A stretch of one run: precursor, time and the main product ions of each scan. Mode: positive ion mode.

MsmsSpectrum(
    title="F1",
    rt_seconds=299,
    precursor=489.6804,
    mz=np.array([342.1180,333.1121,328.1019,489.6794,319.0955,268.0965,314.0855,343.1191,334.1133,305.0803]),
    intensity=np.array([100,73,28,20,16,11,9,9,6,5])
)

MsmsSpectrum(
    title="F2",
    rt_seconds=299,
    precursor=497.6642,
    mz=np.array([341.0978,268.0963,342.0976,370.0723,386.0679,269.0991,327.0828,343.0961,340.0985,328.0823,371.0762]),
    intensity=np.array([100,70,31,20,19,16,14,9,6,5,4])
)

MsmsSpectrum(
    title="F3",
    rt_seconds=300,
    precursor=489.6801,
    mz=np.array([342.1178,333.1122,328.1020,489.6779,319.0959,268.0963,314.0851,334.1133,343.1190,305.0805]),
    intensity=np.array([100,87,32,23,21,16,11,9,9,7])
)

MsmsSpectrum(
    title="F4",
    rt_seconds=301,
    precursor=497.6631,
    mz=np.array([341.0963,268.0947,342.0988,327.0797,386.0673,269.0987,370.0730,343.0966,328.0845,344.0922,340.0988,414.1013,371.0743,388.0699,374.0672]),
    intensity=np.array([100,84,40,25,22,18,18,11,9,6,6,6,6,5,4])
)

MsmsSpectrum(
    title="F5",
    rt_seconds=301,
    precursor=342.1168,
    mz=np.array([268.0958,328.0998,342.1149,314.0859,269.0977,333.1078,319.0947,298.0714,305.0793,212.1044,276.0869,258.0792,334.0941,316.0824,240.0706,286.1068]),
    intensity=np.array([100,27,22,18,11,10,8,7,7,7,7,6,6,5,5,4])
)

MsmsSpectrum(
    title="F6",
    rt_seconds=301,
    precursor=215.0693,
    mz=np.array([203.5616,189.5449,212.1054,184.1124,180.5401,171.5342,162.5290,194.5552,198.5486,190.0460,176.5414,212.5665,185.5496]),
    intensity=np.array([100,85,48,37,35,24,20,20,17,17,14,13,13])
)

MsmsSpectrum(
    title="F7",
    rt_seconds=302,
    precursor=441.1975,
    mz=np.array([342.1162,333.1093,328.0999,268.0963,416.1006,319.0959,314.0858,398.0904,343.1171,329.0966,354.1245,305.0774,417.1048,336.1175,334.1158,333.2391,316.0847,370.0581,333.1951,258.0822,388.0921,276.0862]),
    intensity=np.array([100,60,35,31,24,18,17,12,9,9,8,8,8,7,7,7,6,5,5,4,4,4])
)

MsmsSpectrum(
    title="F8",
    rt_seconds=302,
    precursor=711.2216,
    mz=np.array([416.0999,398.0896,417.1023,336.1208,399.0938,337.1201,316.0814,418.1046,388.0685,370.0566,258.0774,346.0945,399.0242,298.0743]),
    intensity=np.array([100,89,29,22,19,12,10,8,7,6,5,5,4,4])
)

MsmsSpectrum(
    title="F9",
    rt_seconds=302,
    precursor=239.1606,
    mz=np.array([204.0622,190.0479,181.0435,212.1059,215.0720,199.0471,177.0483,195.0555,184.1084,186.0534]),
    intensity=np.array([100,84,41,35,33,26,22,22,21,20])
)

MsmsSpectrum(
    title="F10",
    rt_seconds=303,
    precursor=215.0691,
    mz=np.array([184.1112,212.1053,111.1174,197.0777,204.0588,190.0462]),
    intensity=np.array([100,97,45,40,36,34])
)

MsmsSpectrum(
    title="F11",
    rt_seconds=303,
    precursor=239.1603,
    mz=np.array([204.0618,239.1614,195.0552,190.0471,212.1074]),
    intensity=np.array([100,54,44,29,24])
)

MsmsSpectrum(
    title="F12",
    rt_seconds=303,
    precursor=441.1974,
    mz=np.array([342.1160,333.1106,328.1010,268.0955,314.0847,319.0946,343.1165,334.1123,388.1044,305.0797,398.0870,370.0928,416.0995,269.0996]),
    intensity=np.array([100,64,32,23,20,16,14,9,7,6,5,5,5,4])
)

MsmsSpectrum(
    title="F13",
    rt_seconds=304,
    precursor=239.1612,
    mz=np.array([203.5614,189.5457,190.0454,239.1606,204.0611,180.5379,194.5567,171.5356,185.5521,212.5661,176.5433,198.5481]),
    intensity=np.array([100,78,39,35,34,21,19,16,16,13,12,11])
)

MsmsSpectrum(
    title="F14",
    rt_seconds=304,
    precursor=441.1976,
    mz=np.array([342.1165,333.1106,328.0996,268.0958,314.0847,319.0948,343.1178,329.1039,305.0774,388.1060,334.1097,269.0991,416.1014,316.0848,398.0901]),
    intensity=np.array([100,62,38,25,22,16,16,10,8,8,6,6,5,5,5])
)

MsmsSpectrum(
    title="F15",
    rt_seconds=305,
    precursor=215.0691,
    mz=np.array([111.1179,190.0849,184.1121,212.1010]),
    intensity=np.array([100,42,40,37])
)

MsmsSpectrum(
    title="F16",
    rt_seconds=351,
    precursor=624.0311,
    mz=np.array([622.0295,540.0076,477.9867,558.0130,393.9705,624.0309]),
    intensity=np.array([100,16,7,6,5,5])
)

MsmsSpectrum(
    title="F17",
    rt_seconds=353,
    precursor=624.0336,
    mz=np.array([622.0297,540.0049,558.0162,413.9757,477.9835,455.9843,415.9707,475.9955,248.9789,331.9512,393.9706]),
    intensity=np.array([100,18,7,7,6,5,5,5,5,5,4])
)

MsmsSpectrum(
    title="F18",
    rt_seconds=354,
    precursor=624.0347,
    mz=np.array([622.0289,540.0040,477.9887,558.0170,393.9715,289.9448,413.9785,455.9876]),
    intensity=np.array([100,18,10,7,4,4,4,4])
)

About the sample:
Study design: Soil samples, solvent and system blanks, and retention time standard mixes supporting a 3D LC-MS imaging study of tomato and pepper plants. The runs are support data with no treatment comparison.
Material: retention time standard mix
Run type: standard
Data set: 3D Nightshades Soils, Blanks, Standards
Repository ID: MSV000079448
